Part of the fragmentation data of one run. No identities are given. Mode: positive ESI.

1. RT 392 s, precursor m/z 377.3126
m/z (Th) | 93.040 | 142.054 | 149.110 | 157.079 | 158.083 | 159.095 | 171.097 | 183.097 | 197.113 | 237.149 | 251.163 | 252.173 | 375.295 | 377.312
Int. | 7 | 8 | 10 | 100 | 19 | 49 | 9 | 11 | 7 | 8 | 11 | 12 | 7 | 90

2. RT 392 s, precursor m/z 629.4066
m/z (Th) | 223.049 | 277.203 | 317.198 | 335.207 | 335.247 | 355.064 | 501.315 | 541.349 | 611.429 | 611.466 | 626.442 | 627.236 | 627.424 | 629.403
Int. | 5 | 5 | 12 | 9 | 4 | 4 | 10 | 11 | 5 | 4 | 6 | 10 | 8 | 100

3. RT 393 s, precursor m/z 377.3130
m/z (Th) | 142.055 | 149.110 | 157.079 | 158.083 | 159.095 | 160.098 | 171.097 | 183.096 | 197.113 | 211.131 | 251.165 | 252.173 | 253.181 | 377.313
Int. | 8 | 10 | 100 | 13 | 52 | 7 | 11 | 8 | 7 | 7 | 10 | 13 | 6 | 57

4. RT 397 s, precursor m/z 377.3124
m/z (Th) | 95.057 | 142.054 | 149.111 | 155.064 | 157.079 | 158.082 | 159.095 | 171.096 | 183.098 | 211.131 | 237.150 | 251.168 | 252.171 | 377.315
Int. | 8 | 12 | 11 | 9 | 100 | 11 | 46 | 11 | 10 | 9 | 11 | 8 | 12 | 43

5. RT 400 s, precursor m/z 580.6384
m/z (Th) | 151.017 | 268.288 | 296.320 | 297.324 | 324.353 | 325.355 | 328.349 | 352.386 | 353.390 | 562.630 | 563.629 | 578.444 | 578.660 | 580.638
Int. | 2 | 7 | 18 | 4 | 17 | 3 | 2 | 6 | 2 | 7 | 5 | 2 | 10 | 100

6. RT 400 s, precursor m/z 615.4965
m/z (Th) | 109.074 | 147.096 | 173.111 | 270.193 | 317.199 | 318.200 | 319.214 | 321.230 | 350.332 | 523.450 | 597.486 | 612.428 | 613.441 | 615.496
Int. | 10 | 10 | 9 | 24 | 37 | 18 | 12 | 17 | 11 | 11 | 11 | 27 | 43 | 100

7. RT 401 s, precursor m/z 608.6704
m/z (Th) | 296.320 | 297.323 | 300.316 | 317.198 | 352.386 | 353.389 | 460.220 | 461.227 | 547.269 | 548.272 | 549.275 | 590.662 | 591.659 | 608.670
Int. | 21 | 5 | 2 | 3 | 19 | 5 | 2 | 2 | 47 | 14 | 3 | 6 | 2 | 100

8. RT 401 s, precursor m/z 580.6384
m/z (Th) | 109.073 | 268.287 | 269.292 | 296.321 | 297.322 | 300.315 | 324.353 | 325.357 | 352.386 | 353.389 | 562.629 | 563.633 | 578.660 | 580.639
Int. | 2 | 6 | 2 | 16 | 4 | 2 | 18 | 4 | 7 | 2 | 7 | 3 | 9 | 100

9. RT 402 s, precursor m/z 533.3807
m/z (Th) | 117.007 | 145.005 | 146.008 | 149.037 | 177.034 | 178.038 | 193.101 | 221.099 | 530.389 | 531.399 | 533.378
Int. | 4 | 28 | 2 | 2 | 100 | 13 | 3 | 2 | 4 | 10 | 21

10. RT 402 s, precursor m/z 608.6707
m/z (Th) | 282.305 | 296.320 | 297.324 | 300.315 | 324.351 | 352.385 | 353.388 | 356.377 | 547.269 | 548.274 | 588.408 | 590.661 | 591.663 | 608.670
Int. | 1 | 22 | 6 | 2 | 1 | 21 | 5 | 2 | 7 | 2 | 2 | 7 | 3 | 100

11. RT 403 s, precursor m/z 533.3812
m/z (Th) | 117.008 | 145.006 | 146.010 | 149.036 | 177.035 | 178.038 | 193.101 | 361.184 | 495.300 | 530.388 | 531.398 | 533.379
Int. | 3 | 28 | 2 | 2 | 100 | 12 | 3 | 3 | 4 | 4 | 18 | 17

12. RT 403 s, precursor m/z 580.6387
m/z (Th) | 268.287 | 269.291 | 296.320 | 297.324 | 300.315 | 324.352 | 325.357 | 352.386 | 353.389 | 535.263 | 562.626 | 563.632 | 578.658 | 580.639
Int. | 6 | 2 | 20 | 5 | 2 | 16 | 5 | 6 | 2 | 2 | 8 | 3 | 9 | 100

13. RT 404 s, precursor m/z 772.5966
m/z (Th) | 184.054 | 257.212 | 274.241 | 275.225 | 280.251 | 292.252 | 300.279 | 301.283 | 310.264 | 556.508 | 574.518 | 575.520 | 592.529 | 593.535
Int. | 17 | 24 | 36 | 62 | 20 | 59 | 100 | 19 | 16 | 16 | 47 | 24 | 36 | 17

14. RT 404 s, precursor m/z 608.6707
m/z (Th) | 296.321 | 297.323 | 300.315 | 313.263 | 319.214 | 352.386 | 353.389 | 356.378 | 547.268 | 588.408 | 590.661 | 591.665 | 606.414 | 608.670
Int. | 20 | 4 | 3 | 2 | 2 | 19 | 5 | 2 | 2 | 2 | 7 | 2 | 2 | 100

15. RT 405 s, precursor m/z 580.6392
m/z (Th) | 268.288 | 296.319 | 297.323 | 324.353 | 325.358 | 328.348 | 352.387 | 503.241 | 504.239 | 535.267 | 562.628 | 563.628 | 578.659 | 580.639
Int. | 5 | 19 | 4 | 18 | 4 | 2 | 9 | 6 | 3 | 4 | 8 | 4 | 10 | 100

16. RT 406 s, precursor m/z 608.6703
m/z (Th) | 147.021 | 296.321 | 297.324 | 300.316 | 313.263 | 319.214 | 352.386 | 353.389 | 356.383 | 588.403 | 590.659 | 591.662 | 606.421 | 608.670
Int. | 2 | 20 | 5 | 2 | 3 | 3 | 17 | 5 | 2 | 2 | 6 | 3 | 2 | 100

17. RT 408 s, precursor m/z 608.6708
m/z (Th) | 147.022 | 296.319 | 297.323 | 300.314 | 313.263 | 319.214 | 352.385 | 353.389 | 356.382 | 588.400 | 590.659 | 591.662 | 606.427 | 608.671
Int. | 3 | 21 | 4 | 2 | 3 | 3 | 19 | 6 | 2 | 2 | 7 | 3 | 2 | 100

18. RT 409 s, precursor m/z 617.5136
m/z (Th) | 177.035 | 393.964 | 413.971 | 455.983 | 475.992 | 477.984 | 505.425 | 525.466 | 540.005 | 558.015 | 599.504 | 600.505 | 615.455 | 617.513
Int. | 13 | 11 | 7 | 9 | 10 | 19 | 9 | 10 | 50 | 12 | 15 | 7 | 11 | 100

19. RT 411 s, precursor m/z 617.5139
m/z (Th) | 177.034 | 331.944 | 393.964 | 413.970 | 455.983 | 475.991 | 477.986 | 505.422 | 525.464 | 540.005 | 558.016 | 599.503 | 615.456 | 617.514
Int. | 12 | 7 | 13 | 8 | 12 | 11 | 26 | 12 | 9 | 67 | 20 | 13 | 10 | 100

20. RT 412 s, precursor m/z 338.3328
m/z (Th) | 69.036 | 81.040 | 83.055 | 97.036 | 97.073 | 100.048 | 102.063 | 107.057 | 109.074 | 114.065 | 135.093 | 149.111 | 284.283 | 338.336
Int. | 14 | 18 | 20 | 13 | 16 | 10 | 10 | 15 | 14 | 12 | 16 | 14 | 100 | 20

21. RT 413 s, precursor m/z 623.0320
m/z (Th) | 289.931 | 331.944 | 351.953 | 393.964 | 413.971 | 415.967 | 455.983 | 475.990 | 477.986 | 540.004 | 541.007 | 558.014 | 620.708 | 623.032
Int. | 6 | 8 | 7 | 17 | 12 | 11 | 16 | 20 | 33 | 80 | 9 | 26 | 8 | 100

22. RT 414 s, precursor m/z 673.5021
m/z (Th) | 95.055 | 109.073 | 313.262 | 319.215 | 320.215 | 321.231 | 337.264 | 375.242 | 376.245 | 377.259 | 489.351 | 670.478 | 671.486 | 673.502
Int. | 1 | 1 | 1 | 13 | 2 | 1 | 1 | 7 | 1 | 2 | 1 | 1 | 16 | 100

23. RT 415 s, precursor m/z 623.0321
m/z (Th) | 289.932 | 331.944 | 351.952 | 393.963 | 413.971 | 415.967 | 455.983 | 475.990 | 477.985 | 540.004 | 541.005 | 558.015 | 620.707 | 623.031
Int. | 6 | 11 | 8 | 20 | 12 | 11 | 16 | 20 | 32 | 92 | 10 | 29 | 9 | 100

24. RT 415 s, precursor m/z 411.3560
m/z (Th) | 95.056 | 105.042 | 109.074 | 131.062 | 133.075 | 145.077 | 147.094 | 149.108 | 157.078 | 159.096 | 161.111 | 173.112 | 393.343 | 411.358
Int. | 35 | 42 | 46 | 39 | 40 | 67 | 42 | 30 | 57 | 100 | 58 | 35 | 31 | 45

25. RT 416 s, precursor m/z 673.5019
m/z (Th) | 109.075 | 319.215 | 320.217 | 321.229 | 375.244 | 376.248 | 377.259 | 670.477 | 671.488 | 673.502
Int. | 1 | 15 | 3 | 1 | 9 | 2 | 2 | 1 | 43 | 100

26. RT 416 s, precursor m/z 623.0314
m/z (Th) | 331.944 | 351.952 | 393.964 | 413.970 | 415.967 | 455.984 | 457.981 | 475.990 | 477.986 | 540.004 | 541.007 | 558.015 | 620.706 | 623.032
Int. | 9 | 7 | 19 | 13 | 11 | 16 | 6 | 19 | 32 | 83 | 10 | 27 | 8 | 100

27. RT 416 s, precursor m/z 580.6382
m/z (Th) | 249.095 | 268.288 | 296.320 | 297.324 | 300.315 | 324.353 | 325.355 | 335.135 | 352.386 | 562.628 | 563.631 | 577.475 | 578.658 | 580.638
Int. | 3 | 6 | 17 | 4 | 2 | 16 | 4 | 2 | 6 | 8 | 4 | 2 | 9 | 100

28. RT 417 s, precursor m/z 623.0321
m/z (Th) | 331.944 | 351.952 | 393.963 | 413.970 | 415.967 | 455.983 | 457.980 | 475.990 | 477.985 | 540.004 | 541.006 | 558.015 | 620.706 | 623.031
Int. | 11 | 6 | 17 | 11 | 13 | 16 | 5 | 16 | 30 | 89 | 11 | 29 | 7 | 100

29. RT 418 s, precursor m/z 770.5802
m/z (Th) | 94.036 | 184.053 | 273.208 | 278.235 | 290.237 | 291.232 | 300.278 | 308.248 | 376.313 | 392.345 | 572.503 | 590.513 | 591.517 | 752.568
Int. | 17 | 22 | 15 | 41 | 100 | 24 | 20 | 40 | 18 | 14 | 37 | 70 | 32 | 15

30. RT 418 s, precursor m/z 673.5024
m/z (Th) | 319.214 | 320.215 | 375.244 | 671.487 | 673.500
Int. | 15 | 4 | 11 | 100 | 42

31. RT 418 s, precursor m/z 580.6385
m/z (Th) | 249.096 | 268.287 | 296.320 | 297.323 | 324.353 | 325.356 | 335.140 | 352.386 | 353.388 | 562.627 | 563.630 | 578.425 | 578.659 | 580.638
Int. | 2 | 5 | 18 | 5 | 15 | 4 | 2 | 6 | 2 | 7 | 3 | 2 | 9 | 100

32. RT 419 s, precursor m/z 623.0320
m/z (Th) | 331.944 | 351.951 | 393.963 | 413.970 | 415.967 | 455.983 | 457.978 | 475.990 | 477.986 | 540.004 | 541.007 | 558.014 | 620.704 | 623.031
Int. | 11 | 8 | 17 | 12 | 13 | 16 | 6 | 19 | 35 | 85 | 9 | 29 | 11 | 100

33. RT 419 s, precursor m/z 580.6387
m/z (Th) | 249.095 | 268.287 | 269.292 | 296.320 | 297.323 | 300.316 | 324.352 | 325.356 | 352.384 | 353.388 | 562.628 | 563.629 | 578.660 | 580.638
Int. | 2 | 9 | 2 | 19 | 3 | 2 | 19 | 4 | 6 | 2 | 8 | 3 | 10 | 100

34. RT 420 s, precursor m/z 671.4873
m/z (Th) | 95.056 | 313.264 | 319.215 | 320.215 | 325.172 | 371.212 | 375.244 | 376.244 | 581.417 | 582.417 | 668.454 | 668.560 | 669.472 | 671.486
Int. | 1 | 1 | 13 | 1 | 1 | 1 | 12 | 2 | 1 | 1 | 1 | 2 | 4 | 100

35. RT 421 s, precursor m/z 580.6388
m/z (Th) | 268.287 | 269.290 | 290.236 | 296.320 | 297.324 | 300.314 | 324.353 | 325.354 | 328.350 | 352.386 | 562.628 | 563.633 | 578.661 | 580.638
Int. | 7 | 2 | 3 | 16 | 3 | 2 | 15 | 5 | 2 | 7 | 7 | 4 | 10 | 100

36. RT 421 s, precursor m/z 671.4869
m/z (Th) | 105.042 | 109.074 | 121.075 | 193.102 | 319.214 | 320.219 | 371.210 | 375.241 | 376.244 | 581.424 | 668.495 | 669.473 | 669.536 | 671.486
Int. | 2 | 3 | 2 | 2 | 15 | 3 | 7 | 10 | 3 | 4 | 3 | 11 | 4 | 100

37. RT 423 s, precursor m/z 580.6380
m/z (Th) | 268.288 | 296.320 | 297.323 | 300.316 | 324.353 | 325.357 | 328.347 | 352.385 | 353.388 | 562.626 | 563.630 | 578.436 | 578.660 | 580.638
Int. | 7 | 20 | 4 | 2 | 17 | 4 | 2 | 8 | 2 | 6 | 3 | 2 | 10 | 100

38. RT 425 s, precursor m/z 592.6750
m/z (Th) | 95.056 | 170.097 | 195.083 | 284.321 | 335.209 | 340.387 | 533.255 | 534.258 | 572.423 | 573.428 | 589.436 | 590.471 | 590.665 | 592.674
Int. | 1 | 1 | 1 | 1 | 1 | 1 | 3 | 1 | 1 | 1 | 2 | 5 | 1 | 100

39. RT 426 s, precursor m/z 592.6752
m/z (Th) | 93.042 | 107.057 | 109.073 | 284.320 | 313.263 | 319.212 | 335.211 | 533.253 | 534.250 | 589.402 | 589.446 | 590.476 | 590.659 | 592.675
Int. | 1 | 1 | 1 | 1 | 1 | 1 | 1 | 2 | 1 | 1 | 2 | 15 | 1 | 100

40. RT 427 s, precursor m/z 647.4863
m/z (Th) | 95.057 | 177.035 | 221.099 | 313.264 | 333.197 | 335.211 | 336.214 | 391.239 | 392.243 | 515.331 | 644.458 | 644.496 | 645.470 | 647.485
Int. | 2 | 2 | 2 | 3 | 2 | 11 | 2 | 7 | 2 | 5 | 3 | 3 | 12 | 100

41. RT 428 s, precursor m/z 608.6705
m/z (Th) | 282.303 | 296.320 | 297.323 | 300.316 | 313.264 | 324.353 | 338.369 | 352.385 | 353.388 | 356.381 | 590.659 | 591.664 | 606.690 | 608.670
Int. | 1 | 22 | 5 | 3 | 1 | 1 | 1 | 20 | 6 | 3 | 7 | 4 | 1 | 100

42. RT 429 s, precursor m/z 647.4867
m/z (Th) | 177.033 | 221.096 | 313.265 | 331.217 | 335.210 | 336.215 | 391.238 | 392.243 | 515.331 | 517.345 | 547.394 | 644.464 | 645.472 | 647.486
Int. | 1 | 1 | 2 | 1 | 12 | 3 | 6 | 2 | 2 | 1 | 1 | 3 | 6 | 100

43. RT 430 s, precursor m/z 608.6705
m/z (Th) | 274.240 | 282.305 | 292.252 | 296.319 | 297.324 | 300.315 | 324.354 | 338.368 | 352.386 | 353.388 | 356.382 | 590.661 | 591.664 | 608.670
Int. | 1 | 1 | 1 | 19 | 4 | 2 | 1 | 1 | 18 | 5 | 2 | 7 | 3 | 100

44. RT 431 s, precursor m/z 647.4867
m/z (Th) | 177.034 | 313.265 | 314.268 | 331.215 | 335.210 | 336.218 | 389.226 | 391.237 | 392.239 | 507.361 | 533.374 | 644.457 | 645.470 | 647.486
Int. | 1 | 3 | 1 | 1 | 15 | 3 | 1 | 10 | 1 | 1 | 1 | 5 | 9 | 100

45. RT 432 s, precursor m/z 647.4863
m/z (Th) | 177.036 | 313.263 | 333.196 | 335.210 | 336.214 | 389.219 | 391.239 | 392.240 | 504.364 | 547.404 | 557.407 | 644.459 | 645.471 | 647.487
Int. | 1 | 4 | 2 | 15 | 3 | 2 | 12 | 2 | 2 | 1 | 1 | 12 | 23 | 100

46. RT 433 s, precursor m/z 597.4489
m/z (Th) | 317.198 | 439.199 | 443.344 | 487.371 | 488.375 | 495.262 | 593.684 | 594.278 | 594.467 | 594.682 | 595.443 | 595.475 | 595.661 | 597.448
Int. | 2 | 5 | 3 | 5 | 3 | 2 | 3 | 4 | 4 | 15 | 2 | 2 | 3 | 100

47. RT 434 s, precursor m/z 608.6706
m/z (Th) | 282.303 | 296.320 | 297.324 | 300.315 | 338.368 | 352.385 | 353.389 | 356.381 | 439.199 | 590.660 | 591.660 | 605.471 | 606.479 | 608.670
Int. | 1 | 19 | 5 | 2 | 1 | 18 | 6 | 2 | 2 | 6 | 3 | 1 | 1 | 100

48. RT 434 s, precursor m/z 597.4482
m/z (Th) | 383.137 | 411.358 | 439.199 | 443.342 | 487.375 | 495.262 | 497.269 | 593.678 | 594.280 | 594.469 | 594.682 | 595.431 | 595.682 | 597.449
Int. | 2 | 5 | 8 | 3 | 5 | 5 | 2 | 5 | 3 | 4 | 24 | 3 | 4 | 100

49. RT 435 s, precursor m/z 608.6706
m/z (Th) | 282.303 | 296.320 | 297.323 | 300.315 | 324.352 | 352.386 | 353.388 | 354.393 | 356.381 | 439.198 | 590.659 | 591.664 | 606.656 | 608.670
Int. | 1 | 22 | 6 | 3 | 2 | 22 | 5 | 1 | 3 | 1 | 7 | 3 | 1 | 100

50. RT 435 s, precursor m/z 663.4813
m/z (Th) | 177.035 | 195.081 | 251.113 | 383.236 | 407.272 | 491.368 | 507.362 | 508.365 | 545.378 | 563.389 | 564.390 | 660.492 | 661.503 | 663.476
Int. | 13 | 12 | 17 | 16 | 20 | 20 | 100 | 28 | 11 | 64 | 30 | 12 | 53 | 50

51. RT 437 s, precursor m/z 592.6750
m/z (Th) | 95.056 | 145.077 | 245.212 | 274.239 | 275.226 | 284.318 | 340.385 | 533.251 | 589.348 | 589.441 | 589.472 | 590.347 | 590.438 | 592.675
Int. | 1 | 1 | 1 | 1 | 1 | 2 | 1 | 2 | 1 | 1 | 2 | 1 | 2 | 100

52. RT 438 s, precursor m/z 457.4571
m/z (Th) | 81.038 | 83.055 | 95.056 | 97.073 | 109.074 | 111.090 | 113.070 | 123.091 | 137.108 | 403.423 | 411.355 | 412.356 | 454.439 | 455.440
Int. | 36 | 14 | 100 | 20 | 38 | 20 | 13 | 17 | 10 | 11 | 36 | 12 | 13 | 10

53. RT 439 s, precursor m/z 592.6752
m/z (Th) | 146.037 | 259.191 | 363.164 | 409.339 | 411.359 | 433.305 | 533.252 | 534.260 | 589.357 | 589.471 | 590.360 | 590.410 | 590.447 | 592.676
Int. | 1 | 1 | 1 | 1 | 1 | 1 | 1 | 1 | 1 | 2 | 1 | 1 | 1 | 100

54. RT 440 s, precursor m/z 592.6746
m/z (Th) | 109.074 | 135.095 | 145.078 | 146.039 | 177.034 | 284.322 | 533.256 | 589.352 | 589.449 | 589.534 | 590.347 | 590.435 | 590.659 | 592.674
Int. | 1 | 1 | 1 | 1 | 1 | 1 | 2 | 2 | 2 | 1 | 1 | 1 | 1 | 100

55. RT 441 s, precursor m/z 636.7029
m/z (Th) | 284.209 | 324.353 | 325.354 | 328.347 | 352.385 | 353.388 | 356.380 | 618.689 | 619.693 | 633.465 | 633.559 | 634.469 | 634.554 | 636.702
Int. | 3 | 16 | 4 | 2 | 17 | 5 | 2 | 4 | 3 | 4 | 2 | 3 | 2 | 100

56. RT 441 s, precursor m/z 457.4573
m/z (Th) | 81.039 | 95.056 | 97.072 | 109.073 | 113.069 | 121.075 | 123.090 | 137.108 | 151.126 | 163.017 | 403.424 | 454.435 | 455.334 | 455.441
Int. | 29 | 100 | 18 | 32 | 12 | 11 | 29 | 12 | 15 | 20 | 16 | 12 | 14 | 14

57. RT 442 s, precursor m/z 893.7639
m/z (Th) | 163.091 | 165.070 | 166.074 | 205.104 | 303.222 | 429.367 | 430.371 | 431.374
Int. | 4 | 17 | 3 | 3 | 2 | 100 | 32 | 4

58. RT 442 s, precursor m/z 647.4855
m/z (Th) | 211.041 | 235.079 | 333.193 | 335.209 | 407.271 | 518.388 | 519.366 | 559.396 | 560.399 | 629.469 | 644.450 | 644.500 | 645.470 | 647.480
Int. | 12 | 13 | 17 | 13 | 18 | 18 | 23 | 90 | 30 | 13 | 12 | 19 | 78 | 100

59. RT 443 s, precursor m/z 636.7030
m/z (Th) | 208.118 | 284.210 | 324.354 | 325.359 | 328.346 | 352.386 | 353.389 | 618.694 | 619.693 | 633.455 | 633.548 | 634.468 | 634.519 | 636.702
Int. | 2 | 2 | 16 | 4 | 2 | 17 | 4 | 6 | 2 | 4 | 3 | 3 | 3 | 100

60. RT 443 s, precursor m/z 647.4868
m/z (Th) | 193.102 | 235.082 | 313.265 | 335.210 | 391.237 | 519.372 | 520.369 | 559.395 | 560.400 | 629.475 | 644.471 | 644.518 | 645.467 | 647.484
Int. | 15 | 13 | 15 | 14 | 14 | 27 | 14 | 89 | 30 | 18 | 17 | 14 | 53 | 100

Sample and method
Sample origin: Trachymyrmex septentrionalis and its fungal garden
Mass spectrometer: impact HD
Material: fungus garden
Extract: dichloromethane:methanol 2:1
Latitude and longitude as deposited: 39.71 N, 74.66 W
Dataset: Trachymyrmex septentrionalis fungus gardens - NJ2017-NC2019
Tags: Trachymyrmex septentrionalis, Fungus garden, Fungus-growing ants
Repository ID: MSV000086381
